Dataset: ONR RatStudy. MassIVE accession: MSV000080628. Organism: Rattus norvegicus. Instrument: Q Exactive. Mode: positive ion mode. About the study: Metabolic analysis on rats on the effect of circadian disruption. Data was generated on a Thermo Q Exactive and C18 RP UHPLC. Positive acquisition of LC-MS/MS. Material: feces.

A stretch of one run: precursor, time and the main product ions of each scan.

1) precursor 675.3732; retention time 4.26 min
HIGH (over 25%): 202.0838	258.1100	315.1672	383.1946
MID (5 to 25%): 148.0733	180.1017	190.0840	240.0993	259.1134	316.1701	384.1971	492.2455	617.3317
LOW (up to 5%): 273.2211	327.1667

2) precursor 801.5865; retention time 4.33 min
HIGH (over 25%): 355.2635	356.2667	373.2740
MID (5 to 25%): 180.1019	213.1640	245.1537	337.2519	357.2788	374.2773
LOW (up to 5%): 81.0701	147.1168	159.1171	161.1325	319.2419

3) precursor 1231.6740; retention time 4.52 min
HIGH (over 25%): 349.1437	367.1543
MID (5 to 25%): 224.0596	331.1322	350.1471	385.1437	456.2167	510.2276	635.3121

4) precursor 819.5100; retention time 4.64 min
HIGH (over 25%): 429.2296	447.2419
MID (5 to 25%): 355.2626	413.2657	430.2329	448.2458

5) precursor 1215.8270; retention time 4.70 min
HIGH (over 25%): 413.2354	431.2469	449.2579
MID (5 to 25%): 395.2235	414.2377	429.2311	430.2355	432.2506	433.2331	435.2480	447.2416	448.2429	450.2624	465.2532	466.2560	467.2658	823.5385

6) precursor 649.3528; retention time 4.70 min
HIGH (over 25%): 148.0733	202.0838	313.1517	315.1671	327.1678	617.3303
MID (5 to 25%): 180.1015	190.0839	203.0871	253.1947	281.1620	299.1375	314.1570	316.1715	325.1516	328.1718	492.2466	618.3343
LOW (up to 5%): 159.1171	232.0945	299.2003	367.1630

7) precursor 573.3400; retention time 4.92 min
HIGH (over 25%): 148.0733	202.0838	315.1672	327.1677
MID (5 to 25%): 146.0578	203.0873	316.1708	328.1707	573.3419
LOW (up to 5%): 109.1014

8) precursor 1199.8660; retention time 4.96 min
HIGH (over 25%): 415.2820
MID (5 to 25%): 413.2664	414.2697	416.2852

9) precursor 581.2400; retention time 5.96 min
HIGH (over 25%): 281.2952	282.2787	299.3053
MID (5 to 25%): 253.0972	283.1068	295.1066	537.5374
LOW (up to 5%): 290.0052

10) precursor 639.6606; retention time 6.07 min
HIGH (over 25%): 309.3257	310.3089	311.3123	327.3365
MID (5 to 25%): 89.0598	593.5995	594.6061

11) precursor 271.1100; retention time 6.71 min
HIGH (over 25%): 162.9981	230.1408	231.1248
MID (5 to 25%): 64.9778	90.9768	135.0029	148.0866	230.0900

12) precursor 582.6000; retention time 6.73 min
HIGH (over 25%): 281.2945	282.2784
MID (5 to 25%): 64.9779	283.2816	299.3049	537.5364
LOW (up to 5%): 287.0257	448.4124

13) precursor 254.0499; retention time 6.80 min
HIGH (over 25%): 172.0868	184.8882	194.0544	195.0128
MID (5 to 25%): 64.9777	87.0442

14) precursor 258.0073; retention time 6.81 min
HIGH (over 25%): 87.9771	104.0084	190.0195
MID (5 to 25%): 90.9767	105.0037	147.0145

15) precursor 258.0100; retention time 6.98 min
HIGH (over 25%): 87.9771	104.0083
MID (5 to 25%): 90.9768	105.0035	147.0143	190.0199

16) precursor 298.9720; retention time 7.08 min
HIGH (over 25%): 90.9767	162.9979
MID (5 to 25%): 87.9770	104.0082	184.8889	190.0198	230.9860
LOW (up to 5%): 164.0015

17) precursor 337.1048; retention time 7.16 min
HIGH (over 25%): 90.9767	158.9641	226.9512	337.1034
MID (5 to 25%): 64.9778	132.9873	242.8829	278.1417	296.1494
LOW (up to 5%): 162.0246

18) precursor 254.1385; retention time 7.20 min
HIGH (over 25%): 254.1405
MID (5 to 25%): 118.9718	184.8891	195.0129
LOW (up to 5%): 64.9778	170.0306	185.8894	194.0543	212.0408	213.1129

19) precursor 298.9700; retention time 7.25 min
HIGH (over 25%): 90.9767	162.9979
MID (5 to 25%): 87.9771	104.0084	164.0010	184.8891	230.9852
LOW (up to 5%): 89.0599	190.0203

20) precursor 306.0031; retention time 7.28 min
HIGH (over 25%): 90.9767	170.0302
MID (5 to 25%): 64.9779

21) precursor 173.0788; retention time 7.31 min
HIGH (over 25%): 130.0611	173.0787
MID (5 to 25%): 131.0656	131.0815
LOW (up to 5%): 59.0608	89.0710

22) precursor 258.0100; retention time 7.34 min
HIGH (over 25%): 87.9771	104.0084	190.0198
MID (5 to 25%): 80.9480	90.9768	105.0039	120.9875	147.0143	148.0097
LOW (up to 5%): 155.9642

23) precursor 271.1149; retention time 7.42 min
HIGH (over 25%): 135.0029	162.9979	230.1403	271.1149
MID (5 to 25%): 90.9767	184.8891	231.1237
LOW (up to 5%): 64.9778	133.9822	148.0868	149.0710	225.1102

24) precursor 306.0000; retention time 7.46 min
HIGH (over 25%): 170.0302
MID (5 to 25%): 64.9779	90.9768
LOW (up to 5%): 170.9646	171.0340

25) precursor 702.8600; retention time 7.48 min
HIGH (over 25%): 90.9766	158.9642	226.9517
MID (5 to 25%): 362.9269	430.9123
LOW (up to 5%): 162.9975

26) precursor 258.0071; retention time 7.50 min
HIGH (over 25%): 87.9771	104.0084
MID (5 to 25%): 80.9480	90.9767	105.0038	120.9872	147.0142	190.0198

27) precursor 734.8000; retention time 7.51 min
HIGH (over 25%): 90.9768	158.9645	226.9511
MID (5 to 25%): 59.0496	64.9778	93.1230	219.1469	362.9281	540.0584	629.9824
LOW (up to 5%): 201.0837	223.8421

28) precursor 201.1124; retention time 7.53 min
HIGH (over 25%): 90.9767
MID (5 to 25%): 128.1430	201.1137

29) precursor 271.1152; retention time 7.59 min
HIGH (over 25%): 135.0029	162.9980	230.1407	271.1148
MID (5 to 25%): 90.9766	148.0869	184.8888	231.1248
LOW (up to 5%): 64.9778	124.0869	133.9822	149.0710	225.1087

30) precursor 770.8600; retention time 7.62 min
HIGH (over 25%): 90.9767	158.9644	226.9519
MID (5 to 25%): 362.9270	730.4994
LOW (up to 5%): 67.0139

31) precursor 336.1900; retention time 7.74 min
HIGH (over 25%): 230.8738	270.8680	272.8651	288.8790	336.1930
MID (5 to 25%): 116.9719	124.0871	149.0712	186.8841	204.8943	213.1133	232.8707	243.8521	248.8817	254.1395	266.8670	271.8708	288.8494	289.8804	290.8764	295.1663
LOW (up to 5%): 57.9354	59.9307	113.9636	148.0871	180.8735	188.8809	206.8921	212.8634	218.8686	250.8819	270.8411	278.1388	293.8841	313.8643	319.1673
